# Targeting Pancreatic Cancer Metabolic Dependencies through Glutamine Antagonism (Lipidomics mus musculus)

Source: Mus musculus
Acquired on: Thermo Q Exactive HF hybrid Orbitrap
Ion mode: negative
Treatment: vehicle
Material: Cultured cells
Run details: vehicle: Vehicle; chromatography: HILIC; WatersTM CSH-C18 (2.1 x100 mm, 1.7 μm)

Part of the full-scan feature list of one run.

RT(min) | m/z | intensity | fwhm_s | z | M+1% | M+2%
19.46 | 456.1571 | 7.0e3 | 11 | - | - | -
19.46 | 411.1106 | 6.9e3 | 9 | - | - | -
19.46 | 370.9640 | 6.6e3 | 8 | - | - | -
19.46 | 353.0812 | 6.5e3 | 11 | - | - | -
19.46 | 352.1096 | 6.3e3 | 9 | - | - | -
19.46 | 365.1045 | 6.2e3 | 8 | - | - | -
19.48 | 387.9432 | 1.0e4 | 11 | - | - | -
19.48 | 478.8672 | 9.6e3 | 9 | - | - | -
19.48 | 388.9748 | 8.4e3 | 9 | - | - | -
19.48 | 364.7989 | 8.4e3 | 7 | - | - | -
19.48 | 367.0840 | 8.3e3 | 9 | - | - | -
19.48 | 386.9594 | 7.4e3 | 9 | - | - | -
19.48 | 400.9749 | 7.3e3 | 9 | - | - | -
19.48 | 399.9794 | 7.0e3 | 8 | - | - | -
19.48 | 382.0959 | 6.8e3 | 9 | - | - | -
19.48 | 460.0372 | 6.7e3 | 11 | - | - | -
19.48 | 356.9485 | 6.3e3 | 8 | - | - | -
19.50 | 378.9425 | 1.2e4 | 12 | - | - | -
19.50 | 523.8886 | 9.9e3 | 11 | - | - | -
19.50 | 371.0679 | 9.1e3 | 11 | - | - | -
19.50 | 359.9117 | 7.8e3 | 7 | - | - | -
19.50 | 363.9066 | 7.2e3 | 8 | - | - | -
19.50 | 418.9855 | 6.9e3 | 9 | - | - | -
19.50 | 554.7193 | 6.6e3 | 7 | - | - | -
19.50 | 402.9542 | 6.6e3 | 8 | - | - | -
19.50 | 413.9586 | 6.4e3 | 9 | - | - | -
19.52 | 408.7890 | 3.0e4 | 11 | - | - | -
19.52 | 420.0056 | 2.4e4 | 12 | - | - | -
19.52 | 849.9312 | 1.9e4 | 17 | - | - | -
19.52 | 683.9452 | 1.4e4 | 17 | - | - | -
19.52 | 401.9586 | 1.0e4 | 11 | - | - | -
19.52 | 521.9092 | 9.2e3 | 8 | - | - | -
19.52 | 356.0809 | 8.6e3 | 12 | - | - | -
19.52 | 385.9640 | 8.2e3 | 11 | - | - | -
19.52 | 445.9848 | 7.6e3 | 9 | - | - | -
19.52 | 632.9443 | 7.1e3 | 7 | - | - | -
19.52 | 462.0161 | 7.0e3 | 8 | - | - | -
19.52 | 424.1308 | 6.7e3 | 9 | - | - | -
19.52 | 445.0011 | 6.7e3 | 8 | - | - | -
19.52 | 417.9540 | 6.2e3 | 9 | - | - | -
19.54 | 375.9429 | 6.4e4 | 13 | - | - | -
19.54 | 359.9481 | 3.7e4 | 12 | - | - | -
19.54 | 361.9637 | 3.0e4 | 13 | - | - | -
19.54 | 401.9949 | 2.3e4 | 12 | 1 | 26 | 32
19.54 | 453.7867 | 1.6e4 | 13 | - | - | -
19.54 | 405.9535 | 1.5e4 | 12 | - | - | -
19.54 | 363.9430 | 1.5e4 | 12 | - | - | -
19.54 | 417.9902 | 1.4e4 | 13 | - | - | -
19.54 | 415.9744 | 1.3e4 | 12 | - | - | -
19.54 | 535.9251 | 1.3e4 | 11 | - | - | -
19.54 | 388.1311 | 1.2e4 | 12 | - | - | -
19.54 | 436.0005 | 1.2e4 | 11 | - | - | -
19.54 | 482.7893 | 1.1e4 | 11 | - | - | -
19.54 | 374.1153 | 1.1e4 | 12 | - | - | -
19.54 | 416.9697 | 1.1e4 | 11 | - | - | -
19.54 | 393.9537 | 1.1e4 | 11 | - | - | -
19.54 | 424.7841 | 1.0e4 | 9 | - | - | -
19.54 | 373.9475 | 1.0e4 | 11 | - | - | -
19.54 | 350.8749 | 9.9e3 | 11 | - | - | -
19.54 | 535.8889 | 9.9e3 | 9 | - | - | -
19.54 | 964.9164 | 9.8e3 | 11 | - | - | -
19.54 | 430.9851 | 9.7e3 | 11 | - | - | -
19.54 | 371.9844 | 9.5e3 | 9 | - | - | -
19.54 | 410.7893 | 8.9e3 | 8 | - | - | -
19.54 | 421.9852 | 8.8e3 | 11 | - | - | -
19.54 | 507.8936 | 8.4e3 | 8 | - | - | -
19.54 | 474.0158 | 8.2e3 | 8 | - | - | -
19.54 | 431.9693 | 8.1e3 | 11 | - | - | -
19.54 | 442.1777 | 8.0e3 | 11 | - | - | -
19.54 | 388.0158 | 8.0e3 | 9 | - | - | -
19.54 | 798.9308 | 8.0e3 | 12 | - | - | -
19.54 | 371.0918 | 7.9e3 | 11 | - | - | -
19.54 | 358.9276 | 7.6e3 | 9 | - | - | -
19.54 | 505.8778 | 7.4e3 | 7 | - | - | -
19.54 | 432.9771 | 7.4e3 | 9 | - | - | -
19.54 | 413.1264 | 7.4e3 | 9 | - | - | -
19.54 | 461.0453 | 7.4e3 | 9 | - | - | -
19.54 | 402.9903 | 7.3e3 | 9 | - | - | -
19.54 | 360.9560 | 6.6e3 | 12 | - | - | -
19.54 | 352.0733 | 6.6e3 | 8 | - | - | -
19.54 | 443.0217 | 6.4e3 | 9 | - | - | -
19.57 | 377.9584 | 4.6e4 | 13 | - | - | -
19.57 | 404.0105 | 4.5e4 | 15 | 1 | 14 | 28
19.57 | 375.9792 | 4.3e4 | 13 | - | - | -
19.57 | 391.9743 | 3.9e4 | 15 | - | - | -
19.57 | 361.1201 | 3.3e4 | 16 | - | - | -
19.57 | 405.9899 | 2.5e4 | 12 | - | - | -
19.57 | 387.9794 | 2.4e4 | 12 | - | - | -
19.57 | 403.9742 | 2.1e4 | 12 | 1 | 27 | -
19.57 | 362.1280 | 1.9e4 | 13 | - | - | -
19.57 | 373.9636 | 1.8e4 | 12 | - | - | -
19.57 | 359.1045 | 1.7e4 | 19 | - | - | -
19.57 | 372.0995 | 1.6e4 | 15 | - | - | -
19.57 | 361.9274 | 1.6e4 | 13 | - | - | -
19.57 | 434.9928 | 1.6e4 | 12 | - | - | -
19.57 | 384.1360 | 1.5e4 | 12 | - | - | -
19.57 | 370.1201 | 1.5e4 | 11 | - | - | -
19.57 | 391.9381 | 1.4e4 | 12 | - | - | -
19.57 | 400.1310 | 1.4e4 | 17 | - | - | -
19.57 | 358.0840 | 1.4e4 | 17 | - | - | -
